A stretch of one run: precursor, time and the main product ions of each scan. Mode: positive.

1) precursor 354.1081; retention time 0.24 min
large (>20%):
185.030, 187.046, 197.032, 215.043, 245.049, 263.061, 305.067
medium (5-20%):
97.027, 101.023, 119.016, 143.020, 167.018, 169.013, 169.034, 173.033, 174.030, 175.053, 183.052, 186.032, 203.042, 205.035, 221.051, 227.039, 239.039, 246.055, 247.048, 287.062, 299.060

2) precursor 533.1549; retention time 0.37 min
large (>20%):
191.038, 263.061, 272.064, 353.091, 362.097
medium (5-20%):
182.033, 200.044, 261.026, 273.069, 279.037, 281.070, 321.049, 344.086, 354.092, 363.099, 381.073
small (<5%):
97.029, 173.028, 209.052, 219.017, 242.054, 251.059, 254.058, 323.084, 332.087, 345.087, 363.063, 364.093

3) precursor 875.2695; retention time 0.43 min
large (>20%):
362.096
medium (5-20%):
353.094, 363.100, 533.154
small (<5%):
533.653, 534.163

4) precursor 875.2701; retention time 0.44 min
large (>20%):
362.097
medium (5-20%):
353.091, 363.100, 533.154, 533.655
small (<5%):
364.094, 534.154

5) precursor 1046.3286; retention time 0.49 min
large (>20%):
362.097, 533.155
medium (5-20%):
363.099, 365.105, 533.656, 534.160
small (<5%):
163.060, 325.116, 343.120, 364.096

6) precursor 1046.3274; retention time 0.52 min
large (>20%):
362.097, 533.154
medium (5-20%):
163.060, 325.113, 363.100, 365.107, 533.658, 534.163
small (<5%):
145.048, 343.124, 364.094, 534.664

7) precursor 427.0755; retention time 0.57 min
large (>20%):
201.005, 219.020, 261.027, 279.041
medium (5-20%):
86.062, 98.973, 114.066, 116.988, 124.991, 158.999, 161.012, 170.997, 175.044, 177.008, 181.001, 182.039, 183.047, 185.014, 189.008, 195.017, 203.024, 207.017, 213.007, 237.030, 239.020, 261.073, 297.050, 321.049

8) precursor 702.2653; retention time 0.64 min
large (>20%):
163.060, 362.097, 365.104
medium (5-20%):
145.049, 263.061, 272.066, 281.071, 325.112, 353.092, 363.100
small (<5%):
91.039, 127.039, 164.066, 191.040, 326.115, 332.088, 343.121, 344.087

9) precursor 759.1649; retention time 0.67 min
large (>20%):
279.037, 321.050, 435.055, 437.058, 483.105, 603.142
medium (5-20%):
138.057, 321.093, 322.056, 349.082, 362.096, 365.102, 381.076, 393.086, 399.081, 406.056, 408.050, 417.047, 418.047, 419.034, 436.065, 441.065, 455.100, 484.099, 485.100, 604.153, 723.193, 759.161

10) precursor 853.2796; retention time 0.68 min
large (>20%):
204.087, 511.162
medium (5-20%):
168.063, 362.092, 365.103, 366.137, 512.173, 513.158, 513.184
small (<5%):
186.074, 314.133, 337.103, 367.139, 392.099, 418.056, 435.123, 439.024, 458.077, 476.172

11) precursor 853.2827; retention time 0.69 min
large (>20%):
511.162
medium (5-20%):
168.069, 186.077, 204.087, 365.105, 366.137, 435.128, 512.171
small (<5%):
138.052, 261.027, 294.130, 321.054, 325.095, 337.088, 340.962, 348.134, 349.072, 362.126, 395.466, 423.957, 452.004, 508.659, 511.277, 513.167, 649.675, 685.650, 775.263, 818.214

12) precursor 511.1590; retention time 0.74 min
large (>20%):
279.043, 321.047, 365.107, 511.163
medium (5-20%):
170.997, 186.076, 191.037, 194.996, 204.088, 208.987, 251.009, 261.029, 264.069, 275.152, 280.033, 291.956, 303.018, 306.993, 312.996, 329.006, 353.097, 362.104, 366.104, 417.072, 435.061, 437.065
small (<5%):
234.989, 337.102

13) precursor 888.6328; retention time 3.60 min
large (>20%):
183.151, 286.176
medium (5-20%):
120.080, 129.103, 191.120, 211.144, 219.113, 240.128, 287.179, 288.182, 348.152, 775.400, 850.603
small (<5%):
171.076, 184.151, 189.122, 320.162, 385.249, 400.201, 460.242, 477.193, 490.947, 514.794, 629.532, 720.200, 750.780, 752.332, 758.361

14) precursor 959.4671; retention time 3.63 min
large (>20%):
183.148, 286.176
medium (5-20%):
184.150, 211.145, 287.180, 385.243
small (<5%):
86.096, 212.149, 288.180, 386.248, 765.000, 788.124, 830.125, 858.399, 858.653, 858.919, 859.411, 859.912, 881.446

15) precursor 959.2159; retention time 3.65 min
large (>20%):
183.148, 211.143, 286.176
medium (5-20%):
184.155, 189.122, 287.180, 385.250, 858.399, 858.651, 858.910, 888.180
small (<5%):
86.100, 143.120, 147.074, 171.113, 183.182, 212.144, 402.242, 428.738, 721.636, 859.392, 888.673

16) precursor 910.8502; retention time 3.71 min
large (>20%):
120.082, 183.149, 211.144, 233.165, 286.175
medium (5-20%):
86.099, 129.106, 189.123, 212.146, 261.163, 262.157, 287.180, 330.137, 753.114, 807.765, 874.417
small (<5%):
159.110, 173.096, 191.123, 284.167, 440.210, 456.361, 562.303, 562.824, 605.323, 852.383, 863.042, 882.430

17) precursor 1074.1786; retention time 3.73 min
large (>20%):
183.149, 286.177
medium (5-20%):
211.143, 212.150, 244.093, 287.178, 500.311
small (<5%):
101.073, 138.052, 189.120, 197.131, 385.241, 386.251, 686.423, 700.836, 762.709, 812.606, 845.719, 868.393, 896.727, 903.424, 939.783, 940.441, 972.503, 978.794, 979.127, 979.464, 1063.152

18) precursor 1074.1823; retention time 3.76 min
large (>20%):
211.143, 286.176
medium (5-20%):
183.148, 287.179, 385.247, 845.377, 902.730
small (<5%):
184.154, 187.145, 189.124, 212.145, 276.144, 284.156, 286.232, 302.178, 721.832, 819.916, 840.036, 846.025, 846.381, 846.417, 897.065, 902.069, 904.396, 940.095, 940.437, 979.121, 979.795

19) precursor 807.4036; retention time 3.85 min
large (>20%):
183.149, 211.144, 286.178, 287.178
medium (5-20%):
185.163, 212.149, 270.148, 284.129, 288.186, 302.134, 349.149, 354.124, 401.237, 452.221, 472.999, 497.192, 519.299, 540.955, 581.477, 620.251, 652.887, 660.945, 668.081, 668.328, 716.354, 745.979, 757.959, 769.961

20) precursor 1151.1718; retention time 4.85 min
large (>20%):
169.097, 169.132, 183.149, 211.144, 217.133, 226.120, 245.129, 268.169, 318.148, 340.164, 367.237, 410.241, 473.240, 566.335, 578.308, 584.302, 584.809, 677.383, 683.368
medium (5-20%):
115.087, 282.179, 344.195, 436.264, 437.217, 465.211, 682.367, 776.467, 889.550

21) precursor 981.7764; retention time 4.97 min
large (>20%):
183.149, 204.089, 211.146, 226.119, 323.170, 325.187, 327.167, 354.177, 436.254, 624.372
medium (5-20%):
101.073, 129.102, 200.141, 227.121, 240.098, 243.110, 252.107, 274.089, 280.164, 282.185, 309.154, 421.278, 507.222, 511.285, 598.306, 697.388, 862.470, 873.545

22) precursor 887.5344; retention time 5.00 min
large (>20%):
183.149, 198.125, 211.142, 226.119, 340.164
medium (5-20%):
110.072, 120.082, 129.101, 136.077, 226.154, 227.114, 233.127, 245.129, 261.118, 282.182, 318.147, 323.172, 354.177, 408.264, 436.255, 453.247, 480.317, 500.287, 566.328, 624.369, 697.366, 716.360, 812.456

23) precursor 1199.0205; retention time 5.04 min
large (>20%):
183.150, 204.087, 211.144, 226.118, 323.172, 436.257, 453.246, 511.282, 624.368, 687.384
medium (5-20%):
129.101, 141.106, 282.181, 312.192, 388.169, 437.263, 469.269, 470.239, 470.272, 487.264, 598.295, 655.361, 687.881, 688.378, 688.888, 862.468, 1059.613, 1143.649

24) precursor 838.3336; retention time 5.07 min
large (>20%):
183.149, 198.124, 211.144, 226.119, 323.173
medium (5-20%):
84.046, 101.072, 120.081, 129.103, 136.077, 217.133, 226.151, 227.102, 227.123, 240.134, 245.123, 258.109, 318.145, 324.231, 327.169, 340.162, 340.190, 344.198, 367.232, 436.247, 437.232, 453.242, 677.394

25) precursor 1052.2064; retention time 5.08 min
large (>20%):
183.149, 211.147, 226.119, 323.173, 354.174, 436.259
medium (5-20%):
169.135, 197.127, 198.127, 217.135, 227.124, 240.102, 245.129, 257.122, 261.129, 309.159, 340.166, 410.241, 425.246, 440.251, 452.285, 453.250, 454.249, 470.239, 511.289, 566.323, 624.370, 697.364

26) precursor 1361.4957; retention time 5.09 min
large (>20%):
183.150, 211.142, 226.118, 245.127, 323.169, 354.169, 410.243, 436.252, 453.242, 473.241, 511.284, 624.375
medium (5-20%):
169.098, 197.124, 198.127, 226.159, 268.166, 282.178, 318.142, 340.163, 426.239, 437.255, 440.251, 480.321, 572.318, 625.370, 663.415, 1143.640

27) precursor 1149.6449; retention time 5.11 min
large (>20%):
183.148, 198.121, 211.143, 226.119, 323.169, 410.239, 436.258
medium (5-20%):
101.069, 110.069, 120.079, 184.145, 217.132, 226.151, 245.129, 268.163, 324.224, 339.209, 340.160, 344.201, 354.178, 367.233, 437.256, 453.246, 578.303, 598.305, 625.369, 677.395, 976.565

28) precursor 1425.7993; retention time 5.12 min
large (>20%):
183.148, 211.144, 226.118, 323.170, 436.255, 437.261, 511.288, 598.303, 624.367, 1059.615
medium (5-20%):
198.124, 226.149, 227.120, 309.164, 324.234, 327.166, 339.209, 342.182, 440.247, 470.249, 533.313, 640.376, 640.884, 697.383, 1190.147, 1190.421, 1190.671, 1354.767

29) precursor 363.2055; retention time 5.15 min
large (>20%):
219.090, 237.100
medium (5-20%):
201.078, 238.104, 255.111
small (<5%):
183.068, 220.094, 363.204

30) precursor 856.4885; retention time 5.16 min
large (>20%):
115.089, 169.131, 183.148, 197.129, 198.123, 211.144, 217.136, 226.117, 226.155, 227.121, 243.146, 295.176, 298.173, 309.155, 323.171, 325.187, 326.184, 339.206, 354.175, 437.254, 453.246, 487.265, 507.223, 511.283, 624.373, 697.372, 753.443, 812.438

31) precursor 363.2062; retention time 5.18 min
large (>20%):
219.089, 237.101
medium (5-20%):
201.076, 238.103, 255.111
small (<5%):
183.067, 191.060, 198.990, 214.964, 260.116, 363.205

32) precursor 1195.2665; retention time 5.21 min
large (>20%):
110.071, 183.149, 211.144, 226.119, 268.130, 286.137, 323.173, 381.214, 399.222, 436.258, 470.241, 598.307, 624.368, 785.446, 862.477, 1059.611, 1060.620
medium (5-20%):
198.124, 309.155, 325.188, 339.196, 354.174, 371.233, 382.217, 437.257, 448.235, 1143.644, 1144.644

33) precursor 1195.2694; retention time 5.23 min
large (>20%):
183.151, 211.143, 226.119, 268.129, 286.140, 323.168, 327.165, 381.212, 399.221, 436.255, 453.243, 470.240, 507.221, 598.303, 624.373, 1143.650
medium (5-20%):
110.070, 198.125, 277.135, 371.228, 437.257, 448.232, 487.272, 511.288, 512.288, 1059.616, 1060.582, 1144.653

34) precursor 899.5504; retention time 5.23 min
large (>20%):
183.149, 198.122, 211.143, 226.119, 227.119, 245.126, 624.380
medium (5-20%):
115.086, 120.079, 126.054, 136.077, 169.133, 197.133, 217.136, 233.129, 252.108, 323.174, 327.165, 354.177, 365.206, 367.234, 436.255, 448.224, 453.247, 533.307, 581.308, 697.370, 812.438

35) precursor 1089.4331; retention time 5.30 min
large (>20%):
183.149, 184.154, 211.145, 226.120, 226.154, 268.129, 286.144, 323.170, 327.165, 410.242, 436.249, 624.365
medium (5-20%):
146.093, 197.125, 245.130, 257.129, 318.148, 334.182, 354.183, 371.228, 388.160, 396.227, 399.222, 448.227, 604.829, 625.383, 889.529, 1059.603

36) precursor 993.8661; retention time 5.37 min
large (>20%):
169.133, 183.149, 198.123, 211.144, 226.119, 323.173, 436.257
medium (5-20%):
101.071, 205.116, 212.146, 226.155, 227.119, 233.133, 261.124, 268.167, 318.147, 327.166, 340.159, 354.177, 367.231, 408.260, 422.240, 453.246, 511.284, 566.330, 604.331, 624.371, 911.506

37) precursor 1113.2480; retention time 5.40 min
large (>20%):
169.132, 183.150, 198.124, 211.145, 226.118, 268.165, 323.174, 410.239, 436.255, 480.315, 566.328, 624.368
medium (5-20%):
120.081, 197.128, 226.152, 227.124, 318.141, 339.236, 340.160, 354.181, 363.168, 367.230, 437.254, 453.245, 465.215, 470.240, 598.309, 911.501

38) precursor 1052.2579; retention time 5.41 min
large (>20%):
169.133, 183.149, 198.125, 211.146, 226.119, 323.171, 354.177, 410.241, 436.258
medium (5-20%):
101.070, 169.095, 197.131, 227.102, 227.122, 268.168, 282.177, 309.161, 318.138, 325.225, 340.168, 411.242, 511.285, 535.311, 566.322, 578.286, 624.373, 776.459, 862.485

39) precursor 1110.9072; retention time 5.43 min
large (>20%):
169.096, 183.149, 211.144, 226.118, 268.168, 282.182, 323.170, 340.160, 354.182, 363.166, 410.241, 425.254, 436.251, 453.245, 473.235, 566.327, 911.492
medium (5-20%):
198.126, 207.115, 230.111, 234.136, 252.109, 261.125, 340.190, 368.235, 480.314, 598.303, 697.366

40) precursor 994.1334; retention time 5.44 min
large (>20%):
183.150, 211.145, 226.119, 354.175, 436.253, 453.246
medium (5-20%):
115.087, 169.133, 183.111, 198.122, 209.091, 245.126, 268.167, 282.181, 309.152, 323.172, 410.243, 437.249, 440.245, 454.232, 552.320, 578.291, 578.329, 622.347, 624.377, 677.401, 697.366, 862.471

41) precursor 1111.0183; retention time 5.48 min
large (>20%):
101.071, 136.073, 183.147, 211.145, 226.118, 227.120, 261.123, 282.180, 323.167, 436.255, 470.242, 911.507
medium (5-20%):
169.099, 207.115, 245.126, 252.108, 309.156, 324.170, 356.194, 367.231, 410.239, 426.232, 480.320, 487.284, 550.299, 566.326, 622.380, 776.480

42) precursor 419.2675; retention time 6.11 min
large (>20%):
247.121, 265.132
medium (5-20%):
211.099, 229.110, 248.125, 266.133, 283.144
small (<5%):
230.112, 267.135, 419.270

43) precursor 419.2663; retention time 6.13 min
large (>20%):
247.121, 265.132
medium (5-20%):
211.100, 229.110, 266.135, 283.141
small (<5%):
248.127, 419.266

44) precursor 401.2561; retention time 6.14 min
large (>20%):
229.110, 247.121, 265.131
medium (5-20%):
133.968, 211.100, 248.121, 249.151, 266.139, 283.142
small (<5%):
119.084, 197.019, 209.045, 212.102, 229.020, 233.085, 245.052, 247.183, 248.238, 267.138, 284.160, 285.140, 297.965, 314.210, 355.235, 355.949, 381.199, 383.056

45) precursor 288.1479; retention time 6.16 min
large (>20%):
229.111, 247.121, 265.133
medium (5-20%):
115.072, 150.083, 167.005, 190.132, 211.100, 219.020, 246.098, 247.160, 248.127, 281.104, 283.144
small (<5%):
79.057, 144.973, 147.117, 159.079, 190.961, 230.040, 266.131

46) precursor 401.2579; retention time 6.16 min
large (>20%):
247.122, 265.131
medium (5-20%):
211.103, 213.942, 225.076, 229.120, 241.192, 247.072, 249.112, 250.159, 266.130, 327.180, 346.206, 367.268, 383.243, 384.857
small (<5%):
210.853, 237.002, 237.083, 242.142, 245.018, 246.920, 247.208, 248.926, 265.000, 285.951, 337.205, 362.189

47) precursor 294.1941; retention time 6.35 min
large (>20%):
131.001, 149.012, 167.023, 223.047, 257.143, 275.153
medium (5-20%):
103.021, 112.030, 112.992, 116.988, 125.017, 150.013, 185.028, 219.171, 239.129, 276.154
small (<5%):
82.072, 100.988, 114.028, 121.031, 135.001, 160.088, 166.167, 167.070, 175.030, 191.165, 240.137, 277.147

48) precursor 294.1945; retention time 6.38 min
large (>20%):
131.000, 149.013, 167.024, 223.049, 257.144, 275.154, 276.157
medium (5-20%):
85.966, 95.085, 112.993, 121.034, 127.044, 134.990, 136.928, 146.999, 179.020, 185.035, 190.033, 191.026, 193.966, 205.072, 208.214, 216.974, 219.168, 239.133, 240.139, 257.210, 292.231

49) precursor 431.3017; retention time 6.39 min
large (>20%):
112.027, 131.003, 167.023, 223.051, 275.154, 293.160, 331.179, 349.194
medium (5-20%):
103.020, 106.091, 121.033, 149.012, 183.171, 203.113, 213.072, 214.020, 239.132, 241.058, 257.141, 272.075, 294.196, 311.186, 313.168, 317.171, 329.199, 345.235, 350.188, 367.212

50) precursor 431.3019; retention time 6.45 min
large (>20%):
112.027, 131.002, 149.012, 167.023, 203.112, 223.049, 239.133, 257.140, 275.152, 293.162, 294.195, 331.179, 349.189
medium (5-20%):
95.087, 112.994, 183.173, 224.053, 241.061, 257.211, 276.155, 294.695, 311.172, 332.182, 350.193
small (<5%):
295.197, 301.179, 313.169, 351.194

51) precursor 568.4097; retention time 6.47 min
large (>20%):
294.195, 297.203
medium (5-20%):
203.112, 223.050, 275.153, 294.697, 298.207, 331.178, 349.189
small (<5%):
112.027, 167.025, 183.174, 212.116, 257.212, 350.194

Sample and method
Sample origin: Homo sapiens
Acquired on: maXis
Method: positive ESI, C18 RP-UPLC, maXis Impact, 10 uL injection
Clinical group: healthy
Extract: methanol-water (4:1)
Material: breast milk
Tags: breast milk, GNPS, SEED CMI
